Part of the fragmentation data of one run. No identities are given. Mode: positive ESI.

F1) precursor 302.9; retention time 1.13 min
s [>50%]: 164.7,175.8,283.9,284.9
m [15-50%]: 231.9,242.8,243.8,244.7,245.8,265.9,273.9,286.0
w [<15%]: 112.8,140.0,159.9,170.9,185.9,191.0,203.8,233.1,233.9,234.8,242.0,257.0,258.0,259.1,260.0,260.9,265.0,266.9,275.0,282.7,286.9,302.9

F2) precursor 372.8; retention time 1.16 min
s [>50%]: 356.0
m [15-50%]: 357.0
w [<15%]: 256.9,311.9,313.9,340.0,353.9,355.0

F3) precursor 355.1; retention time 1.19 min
s [>50%]: 284.8
m [15-50%]: 266.9,285.6
w [<15%]: 268.9,338.9

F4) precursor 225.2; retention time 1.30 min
s [>50%]: 208.9,210.8
w [<15%]: 164.8,197.0,206.9,207.9,209.9,212.9

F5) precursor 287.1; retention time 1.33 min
s [>50%]: 268.9,269.9,270.9
w [<15%]: 154.9,159.9,227.9,229.8,267.9

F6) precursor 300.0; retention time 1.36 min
s [>50%]: 280.9,282.9
m [15-50%]: 242.8,282.0
w [<15%]: 180.8,184.9,213.9,231.9,232.8,238.9,240.7,241.9,253.1,256.0,257.0,270.9,283.9

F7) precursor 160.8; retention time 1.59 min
s [>50%]: 132.9
m [15-50%]: 104.9,118.8
w [<15%]: 131.9,142.9,144.9,145.9

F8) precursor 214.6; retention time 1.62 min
s [>50%]: 196.9
m [15-50%]: 153.9,154.8,170.8,171.8,186.9,195.8
w [<15%]: 96.8,98.8,142.8,152.8,155.9,159.0,173.0,198.0

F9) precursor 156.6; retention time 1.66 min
s [>50%]: 111.8,128.8
m [15-50%]: 73.8,114.8,138.8
w [<15%]: 96.7,104.8,112.8,129.8,132.8,137.8,141.9

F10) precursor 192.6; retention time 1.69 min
s [>50%]: 173.8
m [15-50%]: 174.8
w [<15%]: 130.8,131.7

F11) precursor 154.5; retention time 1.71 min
s [>50%]: 126.8,136.8
m [15-50%]: 135.8,137.9
w [<15%]: 69.9,84.8,94.9,96.8,97.9,98.9,108.9,109.9,110.9,111.9,125.9

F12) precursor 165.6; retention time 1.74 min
s [>50%]: 108.9,136.9,146.8,150.9
m [15-50%]: 94.9,106.9,119.9,120.9,122.8,134.8,147.9
w [<15%]: 80.9,82.9,104.9,109.9,118.9,121.8,123.9,132.9,138.0,148.9,151.9

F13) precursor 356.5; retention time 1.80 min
s [>50%]: 284.9
m [15-50%]: 267.0,267.9,285.8,286.8
w [<15%]: 268.9,338.9

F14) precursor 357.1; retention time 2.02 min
s [>50%]: 285.8,286.8
m [15-50%]: 266.9,267.9,268.9,284.8
w [<15%]: 164.8,269.9,270.9,287.8,337.9,339.0,339.9,341.0

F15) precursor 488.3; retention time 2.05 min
s [>50%]: 470.1
m [15-50%]: 400.9,413.2,418.4,420.9,428.9,429.9,431.0,452.1,469.1,471.2
w [<15%]: 369.9,371.0,371.9,373.0,374.0,414.2,419.1,419.9,427.0,428.0,441.0,441.9,443.0,448.6,450.1,451.1,453.2

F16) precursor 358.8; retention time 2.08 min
s [>50%]: 287.9,341.0
m [15-50%]: 269.9,287.0,327.0
w [<15%]: 268.0,269.0,285.9,289.0,343.0

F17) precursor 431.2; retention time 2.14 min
s [>50%]: 342.0,359.6,360.7
m [15-50%]: 342.9,358.5
w [<15%]: 340.9,343.9,361.8,415.0

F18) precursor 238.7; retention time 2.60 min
s [>50%]: 180.8,221.0
m [15-50%]: 183.1,209.9,220.0
w [<15%]: 80.8,110.9,119.0,168.0,180.2,195.1

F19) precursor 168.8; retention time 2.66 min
s [>50%]: 150.8
m [15-50%]: 141.0,149.8
w [<15%]: 108.9,123.0,140.0,152.9,154.0,154.9

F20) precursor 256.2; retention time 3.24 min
s [>50%]: 198.8,237.0,237.9,239.0
m [15-50%]: 140.0,153.0,159.1,173.0,185.1,201.1,212.9,227.2,228.1,240.1
w [<15%]: 80.7,82.9,87.9,89.0,103.0,117.1,119.9,135.4,142.8,145.0,156.7,161.0,182.9,187.0,196.8,209.0,211.1,212.0,219.2,229.0,246.0

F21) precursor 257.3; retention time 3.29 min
s [>50%]: 139.9,198.8,238.9
m [15-50%]: 88.9,102.9,196.8,200.0,239.9
w [<15%]: 80.9,82.8,85.0,116.9,124.9,135.1,138.8,140.8,142.9,145.0,149.1,158.9,163.0,173.1,187.0,195.0,201.1,212.9,213.9,215.0,219.1,219.9,222.0,238.1,241.0

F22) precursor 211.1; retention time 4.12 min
s [>50%]: 193.9
m [15-50%]: 150.9,167.9,192.9
w [<15%]: 149.8,191.9,194.9

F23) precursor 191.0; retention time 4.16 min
s [>50%]: 172.8,173.8
m [15-50%]: 174.8
w [<15%]: 131.8

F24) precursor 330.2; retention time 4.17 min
s [>50%]: 271.8,311.0,312.0
m [15-50%]: 175.9,198.9,200.9,213.9,270.8,272.9,284.0,286.0,287.0,313.0
w [<15%]: 159.9,231.8,257.9,263.0,268.8,269.9,285.0,293.0,293.9,303.8

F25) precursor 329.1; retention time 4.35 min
s [>50%]: 271.9,286.0,311.0,312.0
m [15-50%]: 175.9,198.9,200.9,213.8,269.9,270.9,284.0,309.9
w [<15%]: 139.9,159.9,190.9,209.9,230.0,231.8,257.9,259.9,260.8,267.9,268.9,273.0,286.9,287.8,290.9,292.0,293.0,301.0,301.8,303.7,312.9,328.9

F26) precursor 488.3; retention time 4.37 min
s [>50%]: 470.2
m [15-50%]: 369.9,371.9,372.8,413.2,428.9,429.9,430.9,452.1,471.1
w [<15%]: 368.9,370.9,401.1,414.2,418.9,419.9,420.9,427.0,427.9,442.0,443.0,449.8,451.0,453.2,469.0

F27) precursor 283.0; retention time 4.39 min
s [>50%]: 265.9,266.9
m [15-50%]: 213.9,267.9
w [<15%]: 263.9,264.9,268.9

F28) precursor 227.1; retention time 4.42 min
s [>50%]: 208.9,209.9
m [15-50%]: 158.8,208.0,210.9,211.8
w [<15%]: 80.7,98.7,191.8,194.0,197.9,198.9,212.8

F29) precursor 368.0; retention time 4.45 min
s [>50%]: 308.8,309.9,350.0
m [15-50%]: 214.0,252.9,298.9,306.9,307.9,310.9,326.9,349.0,351.0
w [<15%]: 176.0,191.0,229.9,239.0,248.8,249.8,250.9,251.9,254.0,271.9,300.0,320.9,322.0,322.9,324.0,325.0,325.9,327.8,328.9,330.9,332.0,338.9,340.0,352.0

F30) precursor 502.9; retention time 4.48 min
s [>50%]: 386.9,443.9,445.0,484.1,485.1
m [15-50%]: 281.1,298.7,383.9,384.9,385.9,387.9,414.9,433.9,434.8,441.9,442.9,445.9,456.0,457.0,465.9,466.9,486.0
w [<15%]: 356.0,373.9,375.8,383.0,435.8,458.1,459.2,460.2,463.9,465.0,473.1,473.9,474.8,483.3

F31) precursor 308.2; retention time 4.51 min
s [>50%]: 153.8,194.9,249.9,289.0,290.0
m [15-50%]: 190.8,191.8,248.9,250.9,290.9
w [<15%]: 133.9,159.9,176.9,178.9,195.9,207.0,211.0,220.0,232.9,239.9,240.8,247.0,247.9,262.9,264.0,264.9,266.9,271.9,273.1,277.0,279.0,279.9,280.8,281.9,292.0,308.0

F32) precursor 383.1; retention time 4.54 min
s [>50%]: 323.8,365.0,365.9
m [15-50%]: 190.9,265.8,322.0,324.9,325.8,340.9,363.9
w [<15%]: 214.0,254.0,254.9,256.7,263.9,264.9,266.8,267.8,268.8,314.0,315.0,322.9,338.1,340.0,341.8,343.5,345.9,347.0,367.0

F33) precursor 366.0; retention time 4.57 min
s [>50%]: 306.9,307.8
m [15-50%]: 203.0,248.9,249.9,305.0,308.9,347.0,348.0,349.0
w [<15%]: 176.0,190.9,213.9,246.9,251.0,252.1,267.9,297.0,297.9,298.9,304.0,306.0,319.0,321.0,322.0,323.0,323.9,324.8,325.8,326.8,328.9,329.9,336.9,338.9

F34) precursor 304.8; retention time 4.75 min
s [>50%]: 285.9,286.9
m [15-50%]: 176.0,288.0
w [<15%]: 173.9,231.9,244.9,245.9,246.8,249.0,259.1,266.0,268.9,274.1

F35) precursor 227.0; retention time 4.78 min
s [>50%]: 208.9,209.8
m [15-50%]: 158.7,207.9,211.9,212.8
w [<15%]: 80.7,98.7,129.1,181.0,182.9,183.9,191.0,192.0,194.0,194.9,198.0,198.9,210.8

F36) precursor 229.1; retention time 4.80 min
s [>50%]: 131.9,209.9,210.9
m [15-50%]: 69.8,157.9,175.1,185.9,193.0,196.8,211.9,214.8
w [<15%]: 80.7,87.7,101.9,112.6,115.9,150.9,154.9,158.9,170.8,171.9,173.1,182.9,184.0,184.8,187.0,191.9,195.9,200.0,200.9,201.9,213.8

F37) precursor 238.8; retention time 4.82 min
s [>50%]: 209.8,219.8
m [15-50%]: 191.9,220.9,223.8,224.7
w [<15%]: 80.8,132.9,133.9,177.9,180.7,192.9,194.0,194.9,202.8,206.8,210.9,211.9,221.9,227.7

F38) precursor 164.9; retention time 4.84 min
s [>50%]: 120.7,146.8,150.8
m [15-50%]: 108.8,119.8,122.9,132.8,134.9,136.9,145.8,149.8
w [<15%]: 80.9,94.9,104.9,106.9,107.9,118.9,122.0,131.8,133.9,135.9,147.9,148.9,151.9,164.9

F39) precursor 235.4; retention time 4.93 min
s [>50%]: 80.6,178.9,216.9
m [15-50%]: 119.8,206.9,217.9,220.0
w [<15%]: 82.8,98.8,120.8,123.0,137.0,149.0,161.1,166.0,174.9,175.8,176.9,180.0,189.0,190.0,191.0,192.0,193.0,198.9,199.9,202.9,206.1,208.0,209.0,216.1,221.0,226.9

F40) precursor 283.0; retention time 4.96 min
s [>50%]: 265.0,265.9,266.9
m [15-50%]: 247.1,267.9
w [<15%]: 264.0,268.9

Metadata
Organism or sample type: Pseudoalteromonas ruthenica
Acquired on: LTQ FT
Material: microbial culture
Method: flow-probe liquid microjunction sampling, LTQ FT, MS1
Study: 40 Microbial Strains Worldwide Real-Time Metabolomics Using Flow-Probe Raw Thermo Files
MassIVE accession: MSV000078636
